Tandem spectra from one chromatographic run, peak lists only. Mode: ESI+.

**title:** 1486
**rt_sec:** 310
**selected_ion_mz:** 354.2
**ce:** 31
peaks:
103.1=712
174.9=999
335.8=25
336.8=213
//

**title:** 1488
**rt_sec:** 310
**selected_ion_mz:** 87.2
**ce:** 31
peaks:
55.1=999
57.2=89
69.1=749
//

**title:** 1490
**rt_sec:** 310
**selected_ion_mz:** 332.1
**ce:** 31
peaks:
191.2=28
285.0=26
286.2=21
287.1=29
289.0=23
297.1=999
299.1=60
300.1=27
303.2=23
313.1=90
314.1=47
315.0=90
//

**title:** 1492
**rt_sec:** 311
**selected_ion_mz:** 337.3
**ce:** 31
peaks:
127.1=151
197.1=467
211.1=107
253.3=107
263.3=900
277.1=266
279.3=116
281.3=147
286.6=108
291.2=207
292.4=155
293.2=136
304.1=203
305.1=999
306.2=165
309.3=115
318.3=326
319.3=955
320.2=326
321.5=213
322.8=216
337.3=341
//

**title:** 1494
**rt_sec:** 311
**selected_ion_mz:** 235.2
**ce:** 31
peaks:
123.1=24
179.1=999
180.1=94
//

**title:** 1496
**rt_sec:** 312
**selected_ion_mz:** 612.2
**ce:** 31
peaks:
335.1=171
350.6=154
355.1=488
356.1=879
357.1=246
372.4=184
431.4=156
565.5=488
566.6=323
574.9=196
575.9=178
577.0=316
578.8=211
579.6=340
580.9=213
591.0=173
592.5=503
593.4=999
594.6=951
595.4=949
599.2=186
599.9=204
//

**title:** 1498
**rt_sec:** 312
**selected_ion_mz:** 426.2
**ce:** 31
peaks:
355.3=202
373.1=999
390.0=36
391.0=125
//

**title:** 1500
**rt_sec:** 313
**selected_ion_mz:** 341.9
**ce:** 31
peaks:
239.1=108
249.3=178
267.1=289
280.3=99
281.2=356
282.2=167
283.2=130
285.3=167
295.0=303
296.2=145
297.2=147
298.3=88
299.2=127
305.3=160
309.1=983
310.2=413
311.0=129
312.6=107
313.3=159
323.2=999
324.2=575
325.1=472
//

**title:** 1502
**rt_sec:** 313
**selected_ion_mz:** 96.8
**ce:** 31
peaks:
55.3=743
67.3=47
68.2=102
69.2=999
79.2=148
//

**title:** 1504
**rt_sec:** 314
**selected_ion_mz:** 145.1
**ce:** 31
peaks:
85.1=999
86.1=66
99.1=38
103.1=46
127.0=514
//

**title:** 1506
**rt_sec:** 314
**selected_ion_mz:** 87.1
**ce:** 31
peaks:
55.1=999
57.2=91
69.1=757
87.1=28
//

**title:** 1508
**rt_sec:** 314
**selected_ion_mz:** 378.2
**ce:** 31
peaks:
144.5=39
145.1=246
215.9=42
216.7=140
288.9=349
360.9=999
//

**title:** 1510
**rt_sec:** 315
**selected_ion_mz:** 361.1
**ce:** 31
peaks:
268.3=494
297.3=128
299.2=160
303.4=175
305.0=186
311.0=129
314.1=243
315.1=357
316.1=213
316.9=309
319.2=144
328.2=476
329.2=287
331.1=261
332.8=473
333.6=139
341.2=135
342.5=370
343.2=444
345.0=156
359.4=134
361.1=999
//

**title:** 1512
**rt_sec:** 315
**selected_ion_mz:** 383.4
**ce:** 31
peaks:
115.9=93
186.2=150
212.2=86
217.9=92
231.3=120
238.0=96
253.2=99
279.9=85
293.0=187
293.9=235
295.1=111
307.7=83
309.1=115
311.5=148
326.1=181
327.0=333
338.3=88
351.6=358
355.3=146
364.4=416
365.2=518
383.4=999
//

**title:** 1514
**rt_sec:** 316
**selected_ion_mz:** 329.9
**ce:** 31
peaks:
219.5=290
224.7=321
242.9=251
251.1=262
255.2=381
261.2=276
269.2=320
271.3=298
283.2=642
284.4=347
286.9=663
297.3=663
298.5=281
299.4=589
301.1=455
301.9=309
303.0=298
311.0=999
313.3=369
314.2=257
315.0=587
330.3=547
//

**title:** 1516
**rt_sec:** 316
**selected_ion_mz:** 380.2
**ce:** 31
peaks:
145.0=126
146.2=76
216.0=21
216.7=70
217.7=81
289.0=83
290.0=255
291.0=25
361.3=158
362.0=999
363.1=112
//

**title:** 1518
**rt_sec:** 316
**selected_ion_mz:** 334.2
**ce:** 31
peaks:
205.1=150
259.2=183
261.0=284
263.2=172
273.1=276
275.2=243
277.2=404
279.0=148
283.1=193
287.1=469
288.2=160
289.1=207
291.1=253
301.0=559
302.1=223
303.2=349
305.1=999
315.3=828
316.2=206
317.1=173
329.2=155
334.3=473
//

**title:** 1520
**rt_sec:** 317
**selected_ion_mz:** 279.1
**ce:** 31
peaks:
149.0=240
204.8=999
//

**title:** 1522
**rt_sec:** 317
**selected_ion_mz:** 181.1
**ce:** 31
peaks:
116.1=77
133.1=629
134.1=999
135.1=200
149.0=118
160.9=24
162.0=40
163.0=161
//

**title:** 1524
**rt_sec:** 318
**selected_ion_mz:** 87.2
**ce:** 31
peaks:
55.1=999
57.2=91
69.2=710
87.1=26
//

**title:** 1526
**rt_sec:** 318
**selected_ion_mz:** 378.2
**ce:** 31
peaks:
145.0=283
215.9=24
216.8=182
288.3=43
289.1=364
360.3=116
361.0=999
//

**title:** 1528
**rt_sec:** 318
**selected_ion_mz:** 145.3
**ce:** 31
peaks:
85.1=999
86.1=75
99.1=32
103.2=50
127.1=518
//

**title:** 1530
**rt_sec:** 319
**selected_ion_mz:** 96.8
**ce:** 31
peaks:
55.2=740
69.2=873
79.3=999
//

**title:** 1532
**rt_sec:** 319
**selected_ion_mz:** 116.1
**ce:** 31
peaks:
70.1=999
84.1=91
//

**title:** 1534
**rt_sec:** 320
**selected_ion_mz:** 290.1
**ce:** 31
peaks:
201.1=28
213.2=30
221.0=36
227.0=44
228.0=37
229.0=42
231.2=36
233.2=44
243.0=39
244.0=33
245.1=56
247.1=52
253.1=31
255.2=33
257.0=123
258.1=45
259.0=59
261.2=74
271.1=202
272.3=294
273.1=999
275.0=34
//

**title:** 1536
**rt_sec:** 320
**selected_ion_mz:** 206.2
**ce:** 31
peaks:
191.2=999
//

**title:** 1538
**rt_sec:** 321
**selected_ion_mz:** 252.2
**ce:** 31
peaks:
157.2=29
177.1=22
180.1=34
191.0=75
193.3=26
196.1=21
205.2=33
206.1=33
207.1=54
209.1=64
220.1=38
221.1=23
223.0=999
224.0=105
225.1=34
233.2=137
234.2=85
236.2=26
//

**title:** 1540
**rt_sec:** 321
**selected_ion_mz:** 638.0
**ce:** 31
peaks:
283.2=382
310.7=138
311.4=377
337.2=91
339.3=125
377.4=202
378.4=329
564.5=65
580.4=355
581.4=114
591.3=79
601.4=372
602.6=195
604.4=167
605.4=210
606.3=77
607.6=75
618.3=155
619.5=999
620.6=297
621.9=85
625.1=68
//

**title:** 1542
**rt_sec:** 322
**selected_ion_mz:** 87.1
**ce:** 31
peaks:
55.1=999
57.2=81
69.1=699
//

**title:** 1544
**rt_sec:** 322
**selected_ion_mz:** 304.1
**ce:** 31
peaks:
199.1=121
217.4=100
218.3=119
228.9=255
231.1=106
243.1=247
245.1=139
247.2=161
257.3=222
259.2=189
261.2=157
267.4=181
271.0=770
272.1=265
273.0=224
275.0=226
277.0=176
285.1=999
286.1=474
287.0=866
289.0=124
294.2=116
//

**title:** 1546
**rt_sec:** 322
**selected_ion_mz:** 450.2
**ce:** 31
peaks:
145.0=245
215.7=23
216.7=158
288.4=65
289.0=377
361.0=91
432.4=139
433.0=999
//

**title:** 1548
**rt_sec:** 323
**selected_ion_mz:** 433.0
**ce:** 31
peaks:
145.1=121
195.4=176
317.2=228
325.3=166
362.9=148
365.3=154
369.3=105
372.0=96
373.1=331
375.5=102
390.8=341
401.0=334
402.0=344
404.9=328
405.7=196
412.6=110
414.3=376
415.2=999
416.2=193
416.9=189
418.1=233
424.8=189
//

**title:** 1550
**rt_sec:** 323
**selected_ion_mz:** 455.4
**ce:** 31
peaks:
224.1=49
236.1=115
236.7=181
289.7=42
291.7=82
313.0=49
337.3=59
363.2=49
383.4=293
405.6=128
421.9=41
436.1=29
437.1=999
438.1=63
445.8=124
455.5=715
//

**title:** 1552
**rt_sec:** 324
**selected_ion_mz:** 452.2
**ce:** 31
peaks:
144.9=87
146.0=43
216.8=75
217.8=41
289.0=132
290.0=197
362.0=48
433.9=999
435.0=36
//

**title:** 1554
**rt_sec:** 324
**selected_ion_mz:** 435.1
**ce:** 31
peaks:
197.1=267
218.2=178
239.5=253
287.7=376
289.0=270
289.8=370
292.9=251
336.1=271
337.0=352
362.9=185
374.2=215
375.1=511
379.8=372
391.2=351
402.1=339
403.1=999
404.1=300
405.0=450
406.1=386
407.1=187
416.3=575
417.4=542
//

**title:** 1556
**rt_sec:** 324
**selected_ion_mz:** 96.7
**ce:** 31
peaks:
55.2=395
65.3=186
68.9=999
79.2=95
//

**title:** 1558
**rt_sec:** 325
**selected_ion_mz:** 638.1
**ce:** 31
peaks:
311.3=50
337.3=55
338.3=64
339.3=81
340.3=61
525.4=237
563.8=54
565.1=70
569.4=58
581.3=999
582.4=139
590.8=53
591.7=63
601.4=484
602.5=319
604.3=153
605.4=191
610.1=60
618.3=87
619.5=831
620.5=362
636.6=167
//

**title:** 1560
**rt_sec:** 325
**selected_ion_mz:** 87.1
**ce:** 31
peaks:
55.1=999
57.1=80
69.1=719
87.2=27
//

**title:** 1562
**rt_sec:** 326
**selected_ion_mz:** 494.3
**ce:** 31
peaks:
184.1=378
430.8=22
476.3=999
//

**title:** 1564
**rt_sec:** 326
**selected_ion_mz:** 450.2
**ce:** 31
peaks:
144.6=66
145.2=145
215.9=42
216.8=121
288.4=81
289.0=347
360.4=31
361.1=69
432.2=132
433.0=999
//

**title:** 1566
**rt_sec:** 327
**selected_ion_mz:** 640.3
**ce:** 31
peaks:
513.4=38
538.4=70
556.2=623
582.3=21
583.3=23
586.2=107
603.7=83
604.3=450
607.1=26
620.7=21
622.1=999
//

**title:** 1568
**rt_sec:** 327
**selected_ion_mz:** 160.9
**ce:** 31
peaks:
114.1=29
115.1=25
117.1=28
118.2=36
128.0=47
129.0=999
133.0=22
142.1=32
143.1=90
//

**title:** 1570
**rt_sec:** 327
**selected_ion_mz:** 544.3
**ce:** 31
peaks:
184.1=299
526.4=999
//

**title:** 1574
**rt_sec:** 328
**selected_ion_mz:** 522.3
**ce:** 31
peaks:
184.2=32
215.8=21
216.7=128
288.3=54
289.0=406
361.0=111
432.9=92
503.4=114
504.9=999
//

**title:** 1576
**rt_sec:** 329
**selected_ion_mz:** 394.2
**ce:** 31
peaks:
147.1=31
149.2=52
151.3=23
161.0=23
163.3=32
169.2=37
171.2=59
185.2=31
187.3=39
201.2=143
239.1=26
243.3=53
257.2=89
267.2=559
285.3=923
307.0=34
349.3=30
359.3=75
361.2=62
362.2=23
375.2=44
377.2=999
//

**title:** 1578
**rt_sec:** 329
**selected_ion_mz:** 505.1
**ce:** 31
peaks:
224.9=253
273.1=293
336.6=193
337.6=209
347.3=211
363.4=340
417.3=230
441.6=324
444.3=211
445.1=223
459.3=282
460.3=185
461.4=515
472.2=477
473.1=999
477.5=386
478.3=327
480.9=257
485.5=325
486.4=169
487.3=354
488.3=228
//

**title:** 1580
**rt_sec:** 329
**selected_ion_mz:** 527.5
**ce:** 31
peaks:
148.1=89
217.1=210
229.4=96
243.1=89
273.0=213
287.9=199
291.2=178
422.3=222
458.2=223
465.4=261
483.7=164
509.3=999
509.9=107
511.4=69
527.2=46
//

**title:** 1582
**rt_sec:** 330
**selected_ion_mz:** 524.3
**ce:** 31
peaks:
216.8=79
217.8=38
288.4=46
289.1=179
289.9=220
360.5=34
361.1=28
361.9=107
433.0=47
434.0=82
505.3=121
506.0=999
507.0=78
//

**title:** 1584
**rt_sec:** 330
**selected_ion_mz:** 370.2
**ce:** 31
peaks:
177.2=22
243.2=106
261.2=398
335.3=167
353.1=999
//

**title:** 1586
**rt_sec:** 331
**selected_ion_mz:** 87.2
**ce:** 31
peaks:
55.1=999
57.2=70
69.2=757
//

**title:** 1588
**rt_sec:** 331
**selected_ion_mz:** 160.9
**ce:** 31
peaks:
114.1=22
115.1=25
117.1=26
118.2=27
128.0=71
129.0=999
132.1=20
133.2=31
142.1=61
143.1=95
144.1=22
//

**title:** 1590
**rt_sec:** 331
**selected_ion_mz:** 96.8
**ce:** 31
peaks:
55.2=999
67.3=397
69.0=657
79.2=442
//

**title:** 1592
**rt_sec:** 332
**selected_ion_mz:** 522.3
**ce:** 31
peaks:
177.1=49
178.2=42
184.1=999
194.9=25
216.7=114
288.4=103
289.1=348
360.5=75
361.2=42
433.0=93
489.2=29
504.4=720
505.1=864
//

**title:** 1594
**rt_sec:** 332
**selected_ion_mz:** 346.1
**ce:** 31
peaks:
285.0=37
311.3=220
313.0=70
327.2=24
329.1=999
//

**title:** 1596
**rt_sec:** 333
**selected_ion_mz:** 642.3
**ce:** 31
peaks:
540.4=69
558.3=719
588.2=132
606.1=477
624.2=999
625.1=20
//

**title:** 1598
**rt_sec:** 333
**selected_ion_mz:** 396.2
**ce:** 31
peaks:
153.1=87
203.2=36
265.0=47
269.3=141
287.3=463
361.3=100
377.2=25
379.2=999
//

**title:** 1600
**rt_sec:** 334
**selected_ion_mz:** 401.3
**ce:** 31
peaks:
169.0=96
281.2=156
291.3=145
306.0=77
306.9=79
309.1=99
311.2=70
323.1=54
327.1=152
340.1=115
347.3=61
354.3=59
355.3=105
356.0=155
364.5=160
365.3=57
368.6=73
369.4=154
372.8=188
383.1=999
384.3=165
392.7=183
//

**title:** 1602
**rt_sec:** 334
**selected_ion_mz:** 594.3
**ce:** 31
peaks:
216.4=103
217.1=50
288.3=107
289.0=622
360.1=57
360.9=225
431.6=28
432.4=43
433.0=212
504.3=53
505.1=119
576.4=157
577.1=999
//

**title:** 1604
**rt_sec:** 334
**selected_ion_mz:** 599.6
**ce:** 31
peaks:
188.8=76
207.7=92
227.1=78
289.0=184
289.6=68
291.8=113
292.9=91
294.7=188
300.1=64
309.9=150
322.1=112
363.0=162
436.1=116
474.3=174
535.2=98
549.1=87
567.0=154
580.4=178
581.1=999
582.1=99
582.7=76
599.5=708
//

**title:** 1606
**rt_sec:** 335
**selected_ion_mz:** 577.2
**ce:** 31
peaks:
253.1=336
263.3=176
311.0=207
436.0=172
461.4=240
463.2=177
473.3=148
515.5=152
517.1=463
518.2=146
520.3=999
521.2=226
526.4=136
530.5=449
531.4=265
535.6=197
544.1=394
545.5=639
558.1=369
559.4=968
560.4=321
565.0=252
//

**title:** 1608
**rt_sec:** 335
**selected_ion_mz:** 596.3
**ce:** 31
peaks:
216.3=39
217.1=64
288.4=63
289.0=306
289.9=246
360.9=114
361.9=113
432.9=97
434.0=110
504.9=52
506.0=112
577.1=372
578.1=999
//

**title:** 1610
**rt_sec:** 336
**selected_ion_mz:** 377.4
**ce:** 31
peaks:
195.1=274
201.2=264
209.3=194
235.3=120
236.2=114
257.1=172
264.3=140
317.4=238
319.2=92
327.3=149
341.2=164
342.7=136
344.0=106
345.3=630
346.0=138
347.3=208
349.0=101
353.5=120
359.1=999
360.3=300
363.1=102
368.9=149
//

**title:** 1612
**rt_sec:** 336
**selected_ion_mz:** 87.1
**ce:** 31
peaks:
55.1=999
57.1=106
69.2=547
//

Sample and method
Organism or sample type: Rattus norvegicus
MS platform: Thermo Q Exactive Orbitrap
Material: brain tissue
Method: positive mode, reversed phase C18-PFP
This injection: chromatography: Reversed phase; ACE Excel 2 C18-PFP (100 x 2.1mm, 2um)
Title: Cocaine administration and withdrawal
